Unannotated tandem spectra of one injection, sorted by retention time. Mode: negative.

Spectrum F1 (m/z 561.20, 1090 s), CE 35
{"mz_array": [542.82,529.32,517.88,516.98,515.78,515.05,418.86,415.09], "intensity_array": [484,1000,521,526,162,852,818,236]}

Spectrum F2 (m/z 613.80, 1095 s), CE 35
{"mz_array": [605.09,596.61,595.98,595.07,591.29,584.91,583.33,569.25,567.81], "intensity_array": [331,148,239,1000,238,933,95,140,107]}

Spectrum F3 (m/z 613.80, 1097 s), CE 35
{"mz_array": [613.52,604.93,596.64,595.82,594.91,586.94,567.69,566.79,551.99,523.42,407.81], "intensity_array": [361,406,476,348,882,1000,385,552,183,220,249]}

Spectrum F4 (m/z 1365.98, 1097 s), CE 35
{"mz_array": [829.78,704.99], "intensity_array": [612,1000]}

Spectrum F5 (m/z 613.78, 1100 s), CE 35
{"mz_array": [605.17,594.87,593.98,592.47,585.56,569.83,567.72,527.35,523.83,522.80,412.75], "intensity_array": [1000,817,555,700,330,113,261,165,165,206,301]}

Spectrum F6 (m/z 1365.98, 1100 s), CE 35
{"mz_array": [1205.98], "intensity_array": [1000]}

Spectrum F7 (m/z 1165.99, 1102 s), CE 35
{"mz_array": [1166.31,1006.08,906.20], "intensity_array": [82,1000,29]}

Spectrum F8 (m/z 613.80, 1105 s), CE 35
{"mz_array": [605.39,594.24,591.52,581.33,569.92,569.13,567.67,539.06,533.71,513.93,404.40,276.32], "intensity_array": [473,549,799,89,89,634,188,859,1000,854,199,492]}

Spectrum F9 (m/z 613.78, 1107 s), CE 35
{"mz_array": [604.86,595.87,590.58,589.04,584.78,569.41,567.70,489.32,466.94], "intensity_array": [206,437,646,539,142,162,1000,157,348]}

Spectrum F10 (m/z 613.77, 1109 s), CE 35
{"mz_array": [604.50,595.81,594.64,592.55,581.23,577.19,570.98,569.92,568.00,567.25,529.14,522.77], "intensity_array": [343,143,335,315,121,397,207,153,192,1000,132,88]}

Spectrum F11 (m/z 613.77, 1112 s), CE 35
{"mz_array": [595.90,591.54,590.42,581.56,569.86,567.75,552.67,539.05,521.85,399.62], "intensity_array": [276,363,494,506,1000,598,243,125,147,59]}

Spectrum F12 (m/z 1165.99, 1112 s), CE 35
{"mz_array": [1165.99,1134.38,1006.02,984.97,906.14,802.88,470.02], "intensity_array": [167,119,1000,35,234,27,37]}

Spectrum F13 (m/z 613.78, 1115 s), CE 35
{"mz_array": [613.97,604.74,597.20,595.92,581.33,568.28,561.14,553.78,551.97,545.82,532.16,466.63,403.10,250.26], "intensity_array": [746,486,315,198,261,103,841,177,1000,180,274,153,354,187]}

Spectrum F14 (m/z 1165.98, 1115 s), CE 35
{"mz_array": [1005.96,582.32], "intensity_array": [1000,269]}

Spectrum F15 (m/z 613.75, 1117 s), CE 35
{"mz_array": [596.60,595.54,590.39,570.14,567.79,565.38,556.79,551.82,530.68,523.73], "intensity_array": [351,1000,296,519,139,538,267,161,177,216]}

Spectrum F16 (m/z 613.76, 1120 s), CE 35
{"mz_array": [604.41,595.54,590.60,585.99,583.02,577.10,575.89,568.89,567.98,562.59,553.53,537.87,523.54,409.79], "intensity_array": [532,1000,352,189,442,789,412,487,412,221,694,338,281,144]}

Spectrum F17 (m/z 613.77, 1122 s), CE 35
{"mz_array": [595.74,595.04,590.46,589.32,581.66,576.06,567.89,548.36,529.28,526.03,524.55,366.89], "intensity_array": [464,121,1000,310,144,240,309,83,229,735,293,179]}

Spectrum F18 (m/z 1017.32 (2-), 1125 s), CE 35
{"mz_array": [1990.64,1988.99,1986.53,1985.32,1976.05,1969.13,1966.44,1964.54,1876.08,1212.16,1000.59,995.14,955.45,933.11], "intensity_array": [749,162,270,1000,194,469,162,183,200,271,528,458,544,382]}

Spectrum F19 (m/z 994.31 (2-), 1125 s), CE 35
{"mz_array": [1986.15,1974.26,1964.73,1959.47,1945.89,1940.30,1886.98,1875.14,1687.06,1630.14,976.23,950.71,947.41,897.74], "intensity_array": [559,349,1000,202,404,151,347,389,936,364,186,988,253,274]}

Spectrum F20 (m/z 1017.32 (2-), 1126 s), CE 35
{"mz_array": [1985.88], "intensity_array": [1000]}

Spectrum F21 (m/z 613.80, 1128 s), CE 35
{"mz_array": [605.15,604.47,595.80,585.31,583.69,572.47,569.89,568.23,559.56,558.51,545.42,523.80,511.33,231.27], "intensity_array": [1000,614,604,285,160,225,248,287,220,225,688,182,222,157]}

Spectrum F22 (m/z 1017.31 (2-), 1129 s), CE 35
{"mz_array": [1992.66,1990.29,1984.09,1979.61,1974.28,1970.51,1956.43,1953.52,1939.09,1887.34,1853.96,1829.27,1661.78,999.46], "intensity_array": [269,259,221,225,634,144,1000,125,386,208,157,182,253,221]}

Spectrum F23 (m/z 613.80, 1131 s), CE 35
{"mz_array": [613.96,605.03,596.91,591.85,590.44,586.39,579.50,555.87,538.22,522.58,489.21], "intensity_array": [353,593,215,426,491,1000,535,395,759,154,151]}

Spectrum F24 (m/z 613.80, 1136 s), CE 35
{"mz_array": [604.35,597.65,595.72,581.50,569.87,567.73,566.71,556.52,551.11,533.19,526.14,523.15], "intensity_array": [1000,123,234,95,59,37,75,332,120,113,245,329]}

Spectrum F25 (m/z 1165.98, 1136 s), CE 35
{"mz_array": [1166.28,1156.20,1006.16,828.72], "intensity_array": [70,441,1000,60]}

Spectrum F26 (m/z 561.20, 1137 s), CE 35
{"mz_array": [553.36,552.48,551.82,542.65,538.10,531.96,525.95,523.39,518.00,515.09,499.96,494.45,492.91,487.15], "intensity_array": [435,379,517,1000,917,341,248,610,997,979,271,224,239,376]}

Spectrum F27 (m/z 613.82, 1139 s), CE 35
{"mz_array": [595.97,590.76,588.40,586.55,577.76,572.75,569.93,567.37,551.90], "intensity_array": [1000,219,329,851,992,284,638,390,824]}

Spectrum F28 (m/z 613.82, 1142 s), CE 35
{"mz_array": [613.72,604.38,598.83,595.70,585.91,581.37,577.71,574.49,572.91,567.78,566.78,435.91], "intensity_array": [1000,446,483,830,90,406,150,171,110,295,589,241]}

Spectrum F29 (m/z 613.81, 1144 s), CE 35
{"mz_array": [605.48,604.82,595.96,590.29,583.28,570.73,560.73,556.63,547.27,496.69,212.68], "intensity_array": [365,515,736,634,1000,188,303,42,198,58,55]}

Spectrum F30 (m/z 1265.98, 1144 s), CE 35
{"mz_array": [1214.04,1106.01], "intensity_array": [62,1000]}

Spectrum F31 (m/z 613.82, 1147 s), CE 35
{"mz_array": [604.36,597.67,592.86,582.36,571.66,567.77,558.81,550.15,510.84], "intensity_array": [922,677,463,941,1000,255,617,701,346]}

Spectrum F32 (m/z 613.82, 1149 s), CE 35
{"mz_array": [604.69,595.90,593.13,590.92,585.49,583.76,576.46,567.82,557.54,539.24,533.36,496.91,368.13], "intensity_array": [1000,80,41,377,167,117,840,409,126,89,80,180,143]}

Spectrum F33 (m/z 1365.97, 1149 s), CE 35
{"mz_array": [1206.25], "intensity_array": [1000]}

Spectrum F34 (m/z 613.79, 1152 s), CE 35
{"mz_array": [604.63,599.86,595.54,568.81,567.82,546.82,360.75], "intensity_array": [913,343,1000,168,565,232,96]}

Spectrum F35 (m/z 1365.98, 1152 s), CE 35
{"mz_array": [1205.72], "intensity_array": [1000]}

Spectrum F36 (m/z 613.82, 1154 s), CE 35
{"mz_array": [605.29,595.36,591.77,590.51,575.26,572.40,567.73,549.86,522.88], "intensity_array": [248,424,580,1000,245,142,954,956,139]}

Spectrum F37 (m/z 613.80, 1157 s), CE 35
{"mz_array": [605.66,604.36,599.74,595.61,590.36,567.58,551.87,550.63,537.99,534.05,525.84,523.42,456.74,292.34], "intensity_array": [235,717,104,78,970,1000,119,168,84,131,178,153,157,97]}

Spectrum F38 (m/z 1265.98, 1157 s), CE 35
{"mz_array": [1105.90], "intensity_array": [1000]}

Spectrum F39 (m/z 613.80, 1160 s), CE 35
{"mz_array": [604.25,596.03,571.68,569.40,568.71,567.84,558.89,551.51,544.73,523.71], "intensity_array": [101,1000,177,79,713,291,338,79,121,221]}

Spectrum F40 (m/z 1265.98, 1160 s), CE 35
{"mz_array": [1258.08,1105.92,1006.05], "intensity_array": [299,1000,89]}

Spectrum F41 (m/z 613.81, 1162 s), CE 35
{"mz_array": [598.15,597.02,596.17,590.83,586.53,572.83,570.84,569.73,568.16,566.91,556.37,545.77,541.99,514.90], "intensity_array": [330,209,638,899,742,191,779,416,1000,427,248,387,189,139]}

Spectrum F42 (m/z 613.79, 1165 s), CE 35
{"mz_array": [613.82,604.78,599.27,598.62,595.18,592.33,590.70,581.71,569.97,568.18,567.55,556.38,541.85,318.77], "intensity_array": [992,290,875,844,1000,291,631,589,442,448,548,526,938,311]}

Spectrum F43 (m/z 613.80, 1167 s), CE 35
{"mz_array": [605.84,605.02,599.38,595.95,591.20,581.01,567.91,549.10,540.04,528.31,523.78,475.92,467.35], "intensity_array": [438,877,344,316,416,433,1000,229,668,184,216,378,496]}

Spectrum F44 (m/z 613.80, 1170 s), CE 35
{"mz_array": [613.84,605.26,604.32,595.87,590.21,584.89,569.86,567.86,566.79,528.63,523.82,449.20,283.55], "intensity_array": [355,656,1000,142,149,164,106,502,119,243,112,190,227]}

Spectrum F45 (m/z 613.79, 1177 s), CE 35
{"mz_array": [605.23,595.83,591.14,577.25,569.60,567.82,567.06,540.71,526.74,454.08,445.71], "intensity_array": [578,351,128,474,310,1000,235,323,389,184,271]}

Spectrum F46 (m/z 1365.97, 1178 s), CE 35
{"mz_array": [1365.98], "intensity_array": [1000]}

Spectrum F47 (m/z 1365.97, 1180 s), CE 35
{"mz_array": [1106.20], "intensity_array": [1000]}

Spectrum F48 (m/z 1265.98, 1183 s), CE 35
{"mz_array": [1245.66,1106.11,1006.44,724.03], "intensity_array": [489,1000,131,102]}

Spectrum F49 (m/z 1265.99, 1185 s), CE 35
{"mz_array": [1247.14,1105.85,1006.29], "intensity_array": [839,1000,676]}

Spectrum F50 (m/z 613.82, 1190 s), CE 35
{"mz_array": [604.32,595.72,592.79,591.22,590.57,585.77,584.90,567.75,545.27], "intensity_array": [558,581,486,198,1000,251,843,481,246]}

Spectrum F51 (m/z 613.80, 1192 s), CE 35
{"mz_array": [604.40,596.39,581.65,572.01,569.78,567.89,551.61,549.64,525.98,524.00,522.70], "intensity_array": [1000,705,172,692,174,545,440,230,289,183,249]}

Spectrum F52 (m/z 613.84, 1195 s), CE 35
{"mz_array": [603.83,597.95,595.85,592.23,570.31,558.86,551.95,549.25,522.10,507.93], "intensity_array": [404,490,341,429,734,697,472,365,216,1000]}

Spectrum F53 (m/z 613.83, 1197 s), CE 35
{"mz_array": [614.00,604.65,595.43,593.86,591.08,590.00,582.11,577.89,567.24,564.34,560.35,553.95,551.93,543.69], "intensity_array": [379,563,1000,149,190,470,457,258,680,118,119,475,228,210]}

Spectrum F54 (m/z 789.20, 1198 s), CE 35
{"mz_array": [773.64,743.84,742.76,719.85], "intensity_array": [144,694,251,1000]}

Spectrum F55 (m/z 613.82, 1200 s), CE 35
{"mz_array": [604.34,595.88,595.17,591.93,590.79,586.70,581.88,570.05,567.30,307.29], "intensity_array": [317,431,385,270,325,87,244,93,1000,74]}

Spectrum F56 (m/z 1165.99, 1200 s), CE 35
{"mz_array": [1160.32,1006.05,977.57], "intensity_array": [428,1000,87]}

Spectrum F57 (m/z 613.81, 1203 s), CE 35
{"mz_array": [605.98,605.11,595.94,586.84,584.50,581.70,577.67,576.97,567.66,544.00,539.80,523.88,479.75,356.00], "intensity_array": [324,211,1000,129,497,139,176,216,862,142,110,62,178,50]}

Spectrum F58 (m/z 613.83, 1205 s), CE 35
{"mz_array": [604.34,595.05,593.55,590.19,571.83,570.04,568.83,567.90,533.83,526.02,328.11], "intensity_array": [1000,791,789,643,938,323,208,891,532,528,716]}

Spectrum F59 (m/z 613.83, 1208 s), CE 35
{"mz_array": [606.80,595.29,593.95,590.01,587.81,569.25,567.82,546.95,545.18,529.98,486.83,313.35], "intensity_array": [233,274,162,224,141,232,1000,178,169,82,202,155]}

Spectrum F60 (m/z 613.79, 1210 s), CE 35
{"mz_array": [605.46,595.81,590.34,578.04,568.78,566.61,560.47,523.86,522.93,516.27,442.91,421.99], "intensity_array": [143,540,1000,100,638,467,413,100,360,156,918,531]}

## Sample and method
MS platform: LTQ-FT (Thermo Fisher Scientific)
Sample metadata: a blank or control run
Dataset: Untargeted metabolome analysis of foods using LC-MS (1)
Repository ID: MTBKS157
